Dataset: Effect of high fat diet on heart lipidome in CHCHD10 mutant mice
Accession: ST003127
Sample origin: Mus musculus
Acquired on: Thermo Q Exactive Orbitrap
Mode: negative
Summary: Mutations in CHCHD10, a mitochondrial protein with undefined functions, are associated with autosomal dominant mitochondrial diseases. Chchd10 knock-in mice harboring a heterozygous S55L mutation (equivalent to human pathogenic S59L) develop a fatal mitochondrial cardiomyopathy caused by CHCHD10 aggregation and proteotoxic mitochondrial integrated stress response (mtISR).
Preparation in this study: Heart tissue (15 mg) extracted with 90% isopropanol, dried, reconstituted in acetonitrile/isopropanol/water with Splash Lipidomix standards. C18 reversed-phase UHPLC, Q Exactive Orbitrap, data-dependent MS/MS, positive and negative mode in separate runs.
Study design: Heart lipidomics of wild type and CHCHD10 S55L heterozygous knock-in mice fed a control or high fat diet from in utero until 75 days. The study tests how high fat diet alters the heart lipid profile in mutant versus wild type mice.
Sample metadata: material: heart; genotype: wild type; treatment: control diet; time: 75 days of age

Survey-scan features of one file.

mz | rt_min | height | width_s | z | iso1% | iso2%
702.5407 | 19.72 | 7.2e5 | 20 | 1 | 51 | 10
584.5264 | 19.72 | 5.9e5 | 10 | 1 | 46 | 10
842.5908 | 19.74 | 1.0e6 | 14 | 1 | 53 | 22
820.6194 | 19.74 | 9.5e5 | 13 | 1 | 50 | 14
871.6157 | 19.76 | 1.4e6 | 12 | 1 | 53 | 17
794.5706 | 19.78 | 2.1e7 | 10 | 1 | 48 | 13
855.6595 | 19.78 | 6.7e6 | 12 | 1 | 52 | 16
1235.7496 | 19.78 | 2.4e6 | 22 | 1 | 82 | 34
816.5775 | 19.78 | 6.4e5 | 15 | 1 | 43 | -
858.6230 | 19.80 | 8.6e6 | 13 | 1 | 53 | 14
1211.7508 | 19.80 | 4.8e6 | 12 | 1 | 73 | 31
818.5706 | 19.80 | 2.2e6 | 9 | 1 | 49 | 20
753.5634 | 19.80 | 1.3e6 | 12 | 1 | 26 | 5
862.5578 | 19.80 | 8.5e5 | 12 | 1 | 49 | 19
788.5610 | 19.82 | 1.6e6 | 9 | 1 | 51 | -
779.5793 | 19.82 | 1.2e6 | 10 | 1 | 24 | -
726.5447 | 19.86 | 1.5e7 | 10 | 1 | 44 | 12
829.6446 | 19.86 | 9.8e6 | 13 | 1 | 50 | 15
768.5549 | 19.86 | 3.4e6 | 10 | 1 | 43 | -
581.5265 | 19.87 | 5.2e7 | 9 | 1 | 40 | 8
596.5261 | 19.87 | 1.1e6 | 8 | 1 | 38 | -
794.5345 | 19.87 | 8.3e5 | 10 | 1 | 55 | 10
897.6327 | 19.87 | 6.9e5 | 14 | 1 | 55 | 17
598.5165 | 19.89 | 2.2e7 | 12 | 1 | 36 | 8
571.4978 | 19.89 | 4.9e6 | 10 | 1 | 40 | 31
649.5140 | 19.89 | 2.2e6 | 12 | 1 | 39 | 8
1263.8316 | 19.93 | 1.4e6 | 9 | 1 | 73 | 30
802.5763 | 19.95 | 1.2e6 | 10 | 1 | 55 | -
806.5696 | 19.99 | 9.5e5 | 9 | 1 | 51 | 16
844.5477 | 20.01 | 1.4e6 | 9 | 1 | 57 | -
861.5397 | 20.01 | 5.6e5 | 11 | 1 | 47 | -
776.5604 | 20.03 | 1.8e7 | 9 | 1 | 50 | -
718.5399 | 20.05 | 3.2e6 | 9 | 1 | 47 | 12
771.5746 | 20.07 | 8.5e5 | 22 | - | - | -
820.5861 | 20.07 | 5.7e5 | 11 | 1 | 48 | -
744.5558 | 20.11 | 2.2e7 | 11 | 1 | 46 | 12
812.5433 | 20.11 | 1.8e6 | 11 | 1 | 47 | 13
829.5342 | 20.11 | 5.7e5 | 13 | 1 | 46 | 15
752.5602 | 20.13 | 2.0e6 | 13 | 1 | 45 | 13
1161.7363 | 20.15 | 8.9e5 | 26 | 1 | 71 | 28
875.6867 | 20.15 | 7.6e5 | 9 | 1 | 55 | 15
764.5603 | 20.17 | 5.5e5 | 11 | 1 | 52 | -
846.6240 | 20.19 | 1.9e6 | 12 | 1 | 49 | 15
770.5714 | 20.21 | 1.8e6 | 22 | - | - | -
805.6442 | 20.21 | 6.5e5 | 11 | 1 | 47 | 14
884.6396 | 20.25 | 1.2e6 | 11 | - | - | -
800.6265 | 20.27 | 5.5e5 | 9 | 1 | 54 | -
885.6362 | 20.29 | 1.3e6 | 11 | 1 | 49 | 13
834.6382 | 20.29 | 6.8e5 | 9 | 1 | 61 | 19
1187.7512 | 20.30 | 2.0e7 | 12 | 1 | 70 | 28
817.6449 | 20.30 | 1.3e7 | 9 | 1 | 49 | 14
828.5917 | 20.30 | 5.2e6 | 8 | 1 | 58 | 20
1209.7331 | 20.30 | 2.0e6 | 12 | 1 | 71 | -
311.1688 | 20.30 | 8.7e5 | 16 | - | - | -
802.5763 | 20.38 | 4.7e7 | 9 | 1 | 52 | 16
870.5636 | 20.38 | 3.0e6 | 12 | 1 | 55 | 16
1213.7668 | 20.38 | 2.5e6 | 19 | 1 | 75 | 29
778.5763 | 20.40 | 1.3e7 | 9 | 1 | 50 | -
843.6601 | 20.40 | 3.9e6 | 12 | 1 | 54 | 17
792.6135 | 20.40 | 1.4e6 | 11 | 1 | 48 | 14
846.5635 | 20.40 | 9.8e5 | 11 | 1 | 47 | -
887.5537 | 20.40 | 8.8e5 | 13 | 1 | 51 | -
610.5420 | 20.50 | 2.1e7 | 9 | 1 | 42 | 9
627.5321 | 20.50 | 1.5e7 | 9 | 1 | 41 | 10
600.5135 | 20.50 | 5.1e6 | 9 | 1 | 38 | 32
678.5296 | 20.50 | 9.1e5 | 9 | 1 | 38 | 11
564.5351 | 20.50 | 5.5e5 | 9 | 1 | 37 | 11
780.5881 | 20.58 | 2.2e6 | 16 | 1 | 47 | 15
805.5954 | 20.60 | 2.0e6 | 15 | - | - | -
636.5577 | 20.62 | 9.7e6 | 11 | 1 | 44 | 10
653.5480 | 20.62 | 7.6e6 | 11 | 1 | 43 | 10
626.5291 | 20.62 | 2.4e6 | 11 | - | - | -
796.5869 | 20.62 | 6.4e5 | 11 | 1 | 48 | 14
990.7108 | 20.66 | 9.5e5 | 9 | 1 | 58 | 20
860.6393 | 20.68 | 5.3e6 | 11 | 1 | 51 | 15
702.5449 | 20.68 | 1.8e6 | 9 | 1 | 45 | 44
846.5642 | 20.68 | 9.2e5 | 9 | 1 | 52 | -
857.6759 | 20.70 | 3.2e7 | 11 | 1 | 54 | 16
778.5762 | 20.70 | 1.2e7 | 9 | 1 | 50 | -
728.5606 | 20.70 | 3.8e6 | 11 | 1 | 46 | -
925.6636 | 20.70 | 2.8e6 | 9 | 1 | 55 | 18
874.6656 | 20.70 | 2.1e6 | 9 | 1 | 57 | 15
834.6238 | 20.70 | 1.9e6 | 11 | 1 | 53 | 17
847.6470 | 20.70 | 9.9e5 | 9 | - | - | -
797.6492 | 20.70 | 5.8e5 | 11 | 1 | 56 | 14
1189.7671 | 20.75 | 2.1e6 | 31 | 1 | 63 | 27
831.6609 | 20.81 | 4.7e7 | 11 | 1 | 52 | 15
899.6479 | 20.83 | 3.8e6 | 12 | 1 | 52 | 16
848.6503 | 20.83 | 3.2e6 | 13 | 1 | 51 | 14
821.6325 | 20.83 | 1.4e6 | 11 | 1 | 46 | 35
771.6337 | 20.83 | 8.6e5 | 11 | 1 | 52 | 17
844.6083 | 20.83 | 6.8e5 | 13 | 1 | 54 | 26
916.6378 | 20.83 | 6.8e5 | 14 | 1 | 51 | 16
967.6353 | 20.83 | 6.6e5 | 13 | 1 | 52 | 17
730.5731 | 20.87 | 6.9e5 | 20 | 1 | 39 | 10
754.5765 | 20.91 | 3.4e6 | 8 | 1 | 47 | 13
641.5481 | 21.03 | 2.2e6 | 8 | 1 | 41 | 9
614.5290 | 21.03 | 7.1e5 | 9 | 1 | 42 | 35
624.5579 | 21.05 | 2.6e6 | 9 | 1 | 43 | -
772.5871 | 21.05 | 2.3e6 | 9 | 1 | 48 | 13
